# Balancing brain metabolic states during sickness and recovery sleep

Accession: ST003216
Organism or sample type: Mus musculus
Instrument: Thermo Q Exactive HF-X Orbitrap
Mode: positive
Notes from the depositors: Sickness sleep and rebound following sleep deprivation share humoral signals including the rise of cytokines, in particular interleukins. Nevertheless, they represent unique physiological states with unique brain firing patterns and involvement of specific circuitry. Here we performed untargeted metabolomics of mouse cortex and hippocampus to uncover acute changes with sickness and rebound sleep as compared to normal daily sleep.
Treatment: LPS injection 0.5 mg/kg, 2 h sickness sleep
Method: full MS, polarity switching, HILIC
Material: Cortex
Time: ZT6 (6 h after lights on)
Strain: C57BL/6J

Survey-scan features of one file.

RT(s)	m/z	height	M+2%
577	336.139	1.5e6	-
577	345.071	7.2e5	-
577	176.961	6.6e5	-
577	248.052	4.6e5	-
577	253.008	4.1e5	-
577	884.112	2.8e5	-
578	114.066	5.0e6	-
578	124.087	3.6e6	-
578	125.071	1.9e6	-
578	88.112	1.2e6	-
578	218.113	1.2e6	-
578	212.119	7.2e5	-
578	207.124	5.4e5	-
578	231.026	4.2e5	-
578	542.066	3.8e5	-
578	215.094	3.8e5	-
578	313.175	3.4e5	-
578	115.039	3.3e5	-
578	166.143	2.8e5	-
579	128.107	4.1e6	-
579	122.081	3.9e6	-
579	136.062	3.4e6	-
579	135.101	3.3e6	-
579	121.068	3.2e6	-
579	152.128	1.6e6	-
579	102.128	1.5e6	-
579	166.097	5.4e5	-
579	116.010	3.5e5	-
579	93.045	3.5e5	-
579	241.120	2.7e5	-
580	118.079	2.6e6	-
580	112.555	9.3e5	-
580	164.084	8.3e5	-
580	95.060	5.7e5	-
580	157.074	5.0e5	-
580	638.054	5.0e5	-
580	140.017	3.2e5	-
581	223.118	3.5e6	-
581	138.055	1.9e6	-
581	224.102	1.6e6	-
